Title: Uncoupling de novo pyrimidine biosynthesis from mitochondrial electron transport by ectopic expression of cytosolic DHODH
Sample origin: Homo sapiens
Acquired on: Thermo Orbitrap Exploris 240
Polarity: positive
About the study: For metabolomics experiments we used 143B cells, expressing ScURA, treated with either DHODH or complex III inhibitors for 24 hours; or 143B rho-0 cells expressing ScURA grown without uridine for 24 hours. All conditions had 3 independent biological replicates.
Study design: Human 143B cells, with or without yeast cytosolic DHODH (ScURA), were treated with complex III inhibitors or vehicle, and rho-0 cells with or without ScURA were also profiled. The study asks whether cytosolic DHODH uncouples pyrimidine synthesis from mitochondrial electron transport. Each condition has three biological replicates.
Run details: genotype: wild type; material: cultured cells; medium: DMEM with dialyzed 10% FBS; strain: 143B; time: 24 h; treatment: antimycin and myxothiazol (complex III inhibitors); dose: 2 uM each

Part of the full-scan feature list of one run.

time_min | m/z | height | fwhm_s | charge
0.47 | 168.069 | 2.1e5 | 4 | -
0.47 | 169.108 | 1.0e5 | 5 | -
0.50 | 85.076 | 5.6e5 | 4 | -
0.50 | 103.087 | 3.2e5 | 4 | -
0.64 | 194.085 | 6.4e5 | 10 | -
0.79 | 194.085 | 6.2e5 | 8 | -
0.86 | 445.165 | 8.8e4 | 37 | -
0.90 | 261.121 | 2.0e5 | 44 | -
1.02 | 87.092 | 1.0e5 | 5 | -
1.04 | 250.051 | 2.1e5 | 42 | -
1.05 | 190.107 | 8.3e5 | 20 | -
1.09 | 566.307 | 3.5e5 | 13 | 1
1.09 | 594.339 | 3.5e5 | 11 | 1
1.09 | 580.323 | 2.6e5 | 7 | -
1.09 | 84.509 | 2.5e5 | 4 | -
1.09 | 780.401 | 1.1e5 | 6 | -
1.09 | 624.313 | 9.1e4 | 5 | -
1.09 | 331.202 | 8.9e4 | 54 | -
1.09 | 342.202 | 7.6e4 | 5 | -
1.10 | 535.265 | 1.1e6 | 10 | 1
1.10 | 265.082 | 1.1e6 | 11 | 1
1.10 | 507.234 | 7.5e5 | 16 | 1
1.10 | 838.559 | 2.6e5 | 8 | 1
1.10 | 762.528 | 2.3e5 | 10 | -
1.10 | 836.544 | 2.3e5 | 8 | 1
1.10 | 554.176 | 1.5e5 | 9 | -
1.10 | 179.091 | 1.5e5 | 89 | -
1.10 | 504.323 | 1.5e5 | 7 | -
1.10 | 678.507 | 1.4e5 | 12 | -
1.10 | 210.134 | 8.9e4 | 47 | -
1.10 | 61.031 | 8.9e4 | 9 | -
1.10 | 776.233 | 7.5e4 | 4 | -
1.12 | 806.570 | 6.7e5 | 10 | 1
1.12 | 790.559 | 3.8e5 | 8 | 1
1.12 | 792.590 | 2.7e5 | 11 | -
1.12 | 780.553 | 2.4e5 | 10 | -
1.12 | 237.087 | 2.2e5 | 8 | -
1.12 | 627.535 | 1.4e5 | 10 | -
1.12 | 694.422 | 1.3e5 | 9 | -
1.12 | 463.131 | 1.1e5 | 8 | -
1.12 | 532.355 | 1.1e5 | 5 | -
1.12 | 460.293 | 1.0e5 | 10 | -
1.12 | 424.363 | 9.4e4 | 9 | -
1.12 | 728.521 | 8.7e4 | 4 | -
1.12 | 880.590 | 8.4e4 | 8 | -
1.13 | 724.528 | 8.6e5 | 11 | 1
1.13 | 766.538 | 6.1e5 | 11 | 1
1.13 | 832.585 | 5.7e5 | 9 | 1
1.13 | 705.592 | 5.3e5 | 12 | -
1.13 | 834.601 | 5.3e5 | 11 | 1
1.13 | 768.589 | 4.0e5 | 11 | 1
1.13 | 704.523 | 3.0e5 | 11 | -
1.13 | 730.539 | 2.9e5 | 8 | 1
1.13 | 546.256 | 2.5e5 | 5 | -
1.13 | 790.538 | 2.4e5 | 5 | 1
1.13 | 754.537 | 2.2e5 | 11 | 1
1.13 | 795.609 | 2.1e5 | 12 | -
1.13 | 788.543 | 2.0e5 | 10 | 1
1.13 | 742.539 | 2.0e5 | 7 | -
1.13 | 552.291 | 2.0e5 | 11 | -
1.13 | 690.457 | 2.0e5 | 6 | -
1.13 | 436.342 | 1.8e5 | 12 | -
1.13 | 454.162 | 1.8e5 | 24 | -
1.13 | 692.559 | 1.6e5 | 12 | -
1.13 | 701.559 | 1.6e5 | 10 | -
1.13 | 684.203 | 1.5e5 | 6 | -
1.13 | 195.088 | 1.5e5 | 19 | -
1.13 | 780.590 | 1.4e5 | 7 | -
1.13 | 628.195 | 1.4e5 | 8 | -
1.13 | 480.157 | 1.4e5 | 8 | -
1.13 | 774.543 | 1.4e5 | 9 | -
1.13 | 184.073 | 1.4e5 | 9 | -
1.13 | 764.522 | 1.2e5 | 8 | -
1.13 | 452.337 | 1.2e5 | 13 | -
1.13 | 820.621 | 1.2e5 | 10 | -
1.13 | 114.044 | 9.8e4 | 7 | -
1.15 | 744.554 | 7.8e5 | 11 | 1
1.15 | 391.284 | 6.7e5 | 9 | 1
1.15 | 610.184 | 6.2e5 | 8 | 1
1.15 | 84.510 | 6.2e5 | 9 | -
1.15 | 122.051 | 5.8e5 | 13 | -
1.15 | 772.586 | 5.7e5 | 10 | 1
1.15 | 836.617 | 5.3e5 | 10 | 1
1.15 | 750.544 | 5.2e5 | 11 | 1
1.15 | 796.622 | 3.4e5 | 10 | 1
1.15 | 389.112 | 3.0e5 | 14 | 1
1.15 | 492.195 | 2.8e5 | 11 | -
1.15 | 756.554 | 2.7e5 | 10 | 1
1.15 | 770.606 | 2.3e5 | 10 | -
1.15 | 832.309 | 2.2e5 | 8 | 1
1.15 | 471.177 | 2.2e5 | 15 | -
1.15 | 297.082 | 2.1e5 | 12 | -
1.15 | 297.108 | 2.0e5 | 8 | -
1.15 | 785.653 | 1.9e5 | 7 | -
1.15 | 411.156 | 1.8e5 | 6 | -
1.15 | 371.101 | 1.8e5 | 9 | -
1.15 | 122.050 | 1.7e5 | 12 | -
1.15 | 81.395 | 1.6e5 | 11 | -
1.15 | 731.606 | 1.6e5 | 7 | 1
1.15 | 795.573 | 1.5e5 | 10 | -
1.15 | 674.463 | 1.4e5 | 8 | 1
1.15 | 472.226 | 1.4e5 | 12 | -
1.15 | 730.574 | 1.3e5 | 7 | -
1.15 | 804.554 | 1.3e5 | 6 | -
1.15 | 628.383 | 1.3e5 | 6 | -
1.15 | 742.575 | 1.3e5 | 7 | -
1.15 | 84.286 | 1.2e5 | 9 | -
1.15 | 830.568 | 1.2e5 | 10 | -
1.15 | 339.289 | 1.2e5 | 9 | -
1.15 | 728.558 | 1.2e5 | 10 | -
1.15 | 538.520 | 1.2e5 | 12 | -
1.15 | 257.149 | 1.2e5 | 18 | -
1.15 | 336.181 | 1.2e5 | 21 | -
1.15 | 502.374 | 1.0e5 | 7 | -
1.15 | 767.578 | 1.0e5 | 8 | -
1.15 | 240.170 | 9.5e4 | 9 | -
1.15 | 787.628 | 8.9e4 | 6 | -
1.15 | 709.537 | 7.8e4 | 9 | -
1.15 | 722.511 | 7.7e4 | 11 | -
1.16 | 746.571 | 1.2e6 | 10 | 1
1.16 | 768.554 | 9.5e5 | 13 | 1
1.16 | 718.575 | 8.3e5 | 10 | 1
1.16 | 744.590 | 7.1e5 | 10 | 1
1.16 | 752.559 | 6.9e5 | 12 | 1
1.16 | 772.621 | 5.9e5 | 12 | 1
1.16 | 520.194 | 5.3e5 | 22 | -
1.16 | 475.191 | 5.2e5 | 17 | -
1.16 | 774.601 | 5.1e5 | 10 | 1
1.16 | 813.685 | 4.1e5 | 10 | -
1.16 | 774.637 | 3.9e5 | 7 | 1
1.16 | 748.528 | 3.7e5 | 8 | 1
1.16 | 400.244 | 3.3e5 | 23 | -
1.16 | 87.400 | 3.3e5 | 10 | -
1.16 | 442.162 | 3.0e5 | 12 | -
1.16 | 84.621 | 2.6e5 | 10 | -
1.16 | 502.183 | 2.6e5 | 14 | 1
1.16 | 618.400 | 2.4e5 | 10 | 1
1.16 | 716.559 | 2.4e5 | 10 | 1
1.16 | 567.291 | 2.1e5 | 11 | -
1.16 | 365.207 | 2.1e5 | 15 | -
1.16 | 740.523 | 2.0e5 | 11 | -
1.16 | 650.439 | 1.8e5 | 10 | -
1.16 | 680.480 | 1.7e5 | 13 | 1
1.16 | 797.589 | 1.7e5 | 7 | -
1.16 | 87.512 | 1.7e5 | 9 | -
1.16 | 716.523 | 1.6e5 | 12 | -
1.16 | 536.166 | 1.6e5 | 11 | -
1.16 | 122.302 | 1.5e5 | 13 | -
1.16 | 675.544 | 1.5e5 | 11 | -
1.16 | 781.557 | 1.4e5 | 12 | -
1.16 | 822.636 | 1.2e5 | 7 | -
1.16 | 706.452 | 1.1e5 | 9 | -
1.16 | 787.668 | 1.1e5 | 10 | -
1.16 | 81.506 | 9.6e4 | 7 | -
1.16 | 380.337 | 9.6e4 | 11 | -
1.16 | 638.571 | 9.5e4 | 6 | -
1.16 | 729.591 | 8.0e4 | 9 | -
1.16 | 856.583 | 7.7e4 | 7 | -
1.18 | 488.233 | 4.1e5 | 11 | -
1.18 | 718.539 | 3.9e5 | 11 | 1
1.18 | 489.225 | 3.5e5 | 7 | -
1.18 | 460.172 | 2.7e5 | 18 | -
1.18 | 383.218 | 2.3e5 | 14 | -
1.18 | 720.554 | 2.3e5 | 10 | 1
1.18 | 226.925 | 2.2e5 | 10 | -
1.18 | 778.575 | 2.2e5 | 11 | 1
1.18 | 776.559 | 2.0e5 | 11 | 1
1.18 | 800.616 | 1.8e5 | 9 | 1
1.18 | 690.543 | 1.7e5 | 10 | -
1.18 | 196.080 | 1.5e5 | 9 | -
1.18 | 812.543 | 1.4e5 | 13 | 1
1.18 | 256.165 | 1.1e5 | 10 | -
1.18 | 821.626 | 1.1e5 | 6 | -
1.18 | 444.332 | 1.1e5 | 11 | -
1.18 | 702.562 | 9.6e4 | 7 | -
1.18 | 705.526 | 8.6e4 | 7 | -
1.18 | 239.143 | 8.4e4 | 5 | -
1.18 | 82.956 | 7.5e4 | 6 | -
1.19 | 814.632 | 5.0e5 | 9 | 1
1.19 | 794.607 | 3.7e5 | 10 | -
1.19 | 706.594 | 2.5e5 | 13 | -
1.19 | 702.544 | 2.1e5 | 14 | -
1.19 | 796.585 | 2.0e5 | 13 | -
1.19 | 811.669 | 1.9e5 | 11 | -
1.19 | 476.184 | 1.9e5 | 21 | -
1.19 | 766.575 | 1.8e5 | 11 | -
1.19 | 793.558 | 1.5e5 | 12 | -
1.19 | 536.188 | 1.4e5 | 18 | -
1.19 | 663.454 | 1.4e5 | 17 | -
1.19 | 493.199 | 1.2e5 | 11 | -
1.19 | 771.609 | 1.1e5 | 10 | -
1.19 | 839.635 | 9.9e4 | 6 | -
1.19 | 166.107 | 8.9e4 | 50 | -
1.19 | 676.455 | 8.7e4 | 7 | -
1.21 | 486.188 | 9.6e5 | 14 | 1
1.21 | 359.125 | 3.4e5 | 12 | -
1.21 | 813.620 | 2.7e5 | 10 | -
1.21 | 814.688 | 2.5e5 | 7 | 1
1.21 | 794.570 | 2.1e5 | 12 | -
1.21 | 510.186 | 1.8e5 | 21 | -
